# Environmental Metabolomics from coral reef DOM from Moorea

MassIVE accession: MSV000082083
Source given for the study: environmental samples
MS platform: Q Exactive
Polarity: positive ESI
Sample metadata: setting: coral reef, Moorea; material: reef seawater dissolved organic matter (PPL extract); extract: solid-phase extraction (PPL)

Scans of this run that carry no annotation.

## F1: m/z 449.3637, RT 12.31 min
> 431.3539   44
> 413.3419   100
> 339.3046   36
> 315.3051   55
> 313.2896   22
> 227.1798   21
> 219.2109   24
> 205.1229   31
> 179.1069   25
> 161.1330   30
> 159.1172   45
> 149.1331   30
> 147.1172   48
> 145.1012   40
> 135.1172   30
> 133.1013   42
> 131.0857   32
> 123.1171   28
> 121.1014   45
> 119.0857   29
> 111.1169   25
> 109.1015   59
> 107.0857   48
> 105.0700   39
> 95.0857   90
> 93.0700   25
> 83.0858   37
> 81.0702   60

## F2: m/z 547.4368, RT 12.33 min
> 529.4272   25
> 511.4136   41
> 501.4315   89
> 493.4056   40
> 483.4197   23
> 471.3830   32
> 465.4064   20
> 443.3891   54
> 433.3298   26
> 423.3477   21
> 405.3377   59
> 345.3167   61
> 343.3360   29
> 305.2847   52
> 247.1706   21
> 229.1593   72
> 201.1644   23
> 191.1072   26
> 179.1431   26
> 173.0965   30
> 145.1018   25
> 123.1172   21
> 123.0806   100
> 119.0860   25
> 109.1016   38
> 97.1014   70
> 95.0858   84
> 83.0494   65

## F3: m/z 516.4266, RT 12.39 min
> 447.3451   11
> 313.2738   31
> 299.2581   100
> 281.2475   42
> 263.2369   50
> 245.2265   51
> 189.1637   11
> 187.1326   13
> 179.1435   13
> 175.1484   11
> 173.1179   24
> 163.1483   11
> 161.1326   16
> 155.1430   18
> 155.1079   13
> 147.1175   15
> 141.1277   15
> 133.1012   16
> 123.1168   17
> 121.1012   17
> 119.0858   12
> 111.1170   21
> 109.1013   38
> 107.0856   12
> 97.1014   35
> 95.0856   41
> 83.0857   41
> 81.0701   31

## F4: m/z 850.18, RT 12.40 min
> 801.1204   4
> 519.1026   58
> 445.0844   100
> 418.9963   4
> 415.0388   21
> 371.0651   13
> 359.0291   56
> 357.0137   18
> 344.9774   30
> 342.9976   6
> 341.0191   4
> 299.0616   16
> 297.0473   11
> 239.0952   6
> 237.0796   28
> 225.0431   6
> 181.0713   52
> 167.0556   24
> 163.0609   23
> 149.0451   13
> 107.0525   12
> 91.0576   35

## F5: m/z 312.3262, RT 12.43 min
> 312.3259   100
> 130.1229   1
> 116.1071   2
> 102.0916   5
> 90.9765   1
> 88.0759   8
> 83.0858   1

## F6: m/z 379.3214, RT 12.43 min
> 379.3219   37
> 361.3106   29
> 333.3153   14
> 255.2319   7
> 237.2216   7
> 219.2113   7
> 137.0963   5
> 133.1014   6
> 123.0806   100
> 119.0857   20
> 109.1014   4
> 97.1013   28
> 95.0857   94
> 93.0701   5
> 83.0857   6

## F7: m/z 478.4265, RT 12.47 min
> 446.3995   10
> 214.1805   100
> 182.1543   76
> 81.0702   4

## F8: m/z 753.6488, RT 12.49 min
> 753.6491   100
> 558.0862   1
> 472.3766   17
> 132.0657   11

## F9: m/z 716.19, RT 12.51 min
> 445.0842   64
> 371.0650   21
> 359.0291   34
> 357.0129   8
> 237.0796   100
> 223.0643   5
> 181.0711   12
> 167.0558   5
> 163.0613   6
> 107.0527   6
> 91.0576   10

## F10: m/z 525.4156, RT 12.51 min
> 525.4157   22
> 465.3942   79
> 461.3637   46
> 433.3680   100
> 415.3562   29
> 405.3733   39
> 387.3624   41
> 373.3095   10
> 359.3689   7
> 321.2800   10
> 305.3185   5
> 275.2733   5
> 265.2528   4
> 263.2386   12
> 235.2425   4
> 153.0913   4
> 151.1117   15
> 137.0965   8
> 123.1171   42
> 121.1011   5
> 111.1170   5
> 109.1013   24
> 107.0854   5
> 97.1013   15
> 95.0858   16
> 85.1014   4
> 83.0856   36
> 81.0701   11

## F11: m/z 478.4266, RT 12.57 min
> 446.3992   6
> 214.1805   100
> 182.1543   68
> 81.0700   4

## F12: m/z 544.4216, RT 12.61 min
> 527.3948   100
> 409.3314   22
> 280.0202   12
> 265.2526   8
> 247.2421   7
> 217.1442   7
> 199.1328   6
> 187.1331   13
> 131.0704   8
> 119.0704   26
> 101.0599   99
> 99.0806   66
> 97.1014   5
> 95.0856   6
> 87.0443   7
> 83.0856   7
> 81.0700   17

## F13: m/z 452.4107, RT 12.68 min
> 186.1491   100
> 154.1229   68
> 109.1015   12

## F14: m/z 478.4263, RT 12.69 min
> 446.3999   6
> 186.1491   100
> 154.1228   63
> 109.1013   13

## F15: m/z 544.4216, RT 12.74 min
> 527.3948   88
> 409.3318   29
> 265.2524   8
> 247.2419   8
> 217.1433   5
> 199.1328   5
> 187.1331   9
> 131.0703   6
> 129.0910   5
> 119.0704   22
> 101.0599   100
> 99.0806   58
> 97.1014   4
> 87.0442   6
> 83.0856   5
> 81.0701   14

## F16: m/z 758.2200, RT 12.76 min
> 503.1102   5
> 429.0905   10
> 415.0373   11
> 359.0293   38
> 355.0710   13
> 344.9773   15
> 299.0617   100
> 285.0096   10
> 283.0309   6
> 281.0504   10
> 239.0954   25
> 225.0435   21
> 221.0852   6
> 214.1805   4
> 167.0557   34
> 149.0451   14
> 91.0575   36

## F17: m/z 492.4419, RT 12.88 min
> 460.4160   7
> 228.1962   100
> 196.1698   83
> 95.0858   4
> 81.0701   4

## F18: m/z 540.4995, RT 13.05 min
> 323.2951   59
> 305.2864   6
> 277.2903   12
> 267.2324   73
> 265.2538   5
> 239.2373   100
> 221.2269   34
> 200.9531   14
> 165.1647   5
> 137.1331   5
> 123.1170   25
> 111.1172   18
> 109.1014   32
> 97.1015   28
> 95.0857   29
> 89.0601   7
> 85.1014   5
> 83.0858   19
> 81.0703   15

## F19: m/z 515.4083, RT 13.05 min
> 515.4059   100
> 504.2863   1
> 243.9408   2
> 226.9509   4
> 192.1131   1
> 191.1046   11
> 158.9635   2
> 110.0579   1
> 107.9671   1
> 102.9690   1
> 90.9765   4
> 87.9117   1

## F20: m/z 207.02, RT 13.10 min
> 184.0019   12
> 165.9913   8
> 156.9910   8
> 133.9749   29
> 116.9722   6
> 115.9643   100

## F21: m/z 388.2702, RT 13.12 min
> 339.2172   57
> 321.2061   20
> 311.2216   68
> 307.1906   16
> 293.2115   13
> 289.1799   31
> 279.1956   45
> 261.1851   53
> 251.2011   17
> 243.1749   14
> 233.1905   19
> 215.1796   5
> 195.1382   4
> 187.1483   4
> 183.1382   100
> 179.1073   5
> 169.1226   25
> 155.1069   5
> 151.1119   48
> 143.1071   7
> 137.0961   4
> 133.1012   5
> 123.1169   61
> 113.0598   25
> 111.0805   6
> 109.1013   13
> 95.0857   5
> 83.0857   7

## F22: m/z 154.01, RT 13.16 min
> 148.9772   10
> 142.9733   9
> 141.9589   8
> 137.9679   9
> 131.9746   8
> 130.9891   9
> 130.9776   30
> 130.9677   4
> 119.9574   18
> 117.9598   15
> 113.9641   22
> 113.0170   21
> 112.9669   100
> 110.0164   7
> 102.9703   9
> 102.0105   9
> 101.0113   51
> 99.0062   27
> 98.0075   16
> 90.9479   7
> 90.0009   83
> 89.9509   14
> 89.0021   35
> 84.9600   54

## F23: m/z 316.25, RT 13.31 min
> 270.8596   100
> 265.8656   26
> 252.8494   42
> 244.8919   28
> 242.8652   35
> 239.8864   90
> 237.8705   34
> 225.8874   32
> 220.9066   27
> 209.8754   41
> 175.1490   39
> 84.9598   42

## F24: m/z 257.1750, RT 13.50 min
> 257.1729   10
> 239.1645   51
> 225.1484   9
> 221.1540   69
> 220.9065   9
> 211.1693   11
> 207.1382   21
> 193.1589   100
> 183.1017   8
> 179.1424   11
> 175.1483   41
> 163.1119   17
> 161.1326   7
> 155.1069   7
> 151.1121   11
> 147.1172   15
> 137.1327   18
> 137.0962   19
> 135.1170   33
> 133.1015   17
> 123.1169   11
> 123.0805   7
> 121.1011   16
> 119.0859   10
> 113.0598   18
> 109.1013   23
> 95.0856   15
> 83.0857   46

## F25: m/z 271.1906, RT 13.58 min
> 257.1747   20
> 239.1644   25
> 221.1540   67
> 211.1703   11
> 203.1440   6
> 193.1590   100
> 175.1484   38
> 165.1643   7
> 151.1120   10
> 147.1166   8
> 143.1069   21
> 137.1329   16
> 137.0962   10
> 135.1170   23
> 133.1012   9
> 129.0913   5
> 123.1169   5
> 121.1014   14
> 119.0857   7
> 113.0599   25
> 111.0807   10
> 109.1012   14
> 95.0857   8
> 84.9599   5
> 83.0858   49

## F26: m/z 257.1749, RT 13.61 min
> 257.1745   10
> 239.1644   49
> 225.1484   11
> 221.1541   65
> 211.1696   6
> 207.1385   14
> 193.1589   100
> 183.1017   6
> 179.1436   9
> 175.1485   44
> 165.1640   9
> 165.0913   7
> 163.1117   12
> 155.1066   7
> 151.1120   10
> 147.1171   15
> 137.1329   16
> 137.0965   15
> 135.1169   29
> 133.1015   15
> 123.1169   8
> 123.0804   7
> 121.1012   17
> 119.0856   10
> 113.0597   14
> 109.1013   19
> 95.0856   11
> 83.0857   39

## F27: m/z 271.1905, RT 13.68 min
> 257.1755   20
> 253.1796   5
> 239.1645   33
> 221.1539   73
> 211.1694   14
> 203.1430   6
> 193.1589   100
> 175.1483   41
> 165.1641   7
> 163.1119   7
> 155.1067   6
> 151.1118   13
> 147.1169   8
> 143.1068   22
> 137.1326   20
> 137.0968   11
> 135.1169   27
> 133.1017   12
> 129.0912   7
> 123.1168   6
> 121.1014   13
> 119.0856   7
> 113.0599   27
> 111.0805   9
> 109.1015   9
> 95.0856   9
> 83.0858   55
> 81.0702   6

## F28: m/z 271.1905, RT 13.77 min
> 257.1752   20
> 239.1647   27
> 225.1856   5
> 221.1541   72
> 211.1695   13
> 203.1437   6
> 193.1590   100
> 175.1485   37
> 165.1634   5
> 163.1120   7
> 151.1121   12
> 147.1172   11
> 143.1069   21
> 137.1328   16
> 137.0965   14
> 135.1169   28
> 133.1013   13
> 123.1171   7
> 121.1013   13
> 119.0860   10
> 113.0599   26
> 111.0808   11
> 109.1014   13
> 95.0857   8
> 84.9601   5
> 83.0858   48

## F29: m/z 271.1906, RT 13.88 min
> 257.1750   20
> 239.1647   30
> 221.1542   71
> 211.1694   13
> 193.1590   100
> 175.1484   36
> 163.1120   7
> 151.1120   10
> 147.1172   7
> 143.1071   27
> 137.1327   18
> 137.0963   7
> 135.1169   24
> 133.1015   12
> 123.1169   8
> 121.1017   11
> 119.0856   11
> 113.0600   33
> 111.0805   10
> 109.1015   15
> 107.0854   6
> 95.0855   10
> 83.0858   54
> 81.0702   7
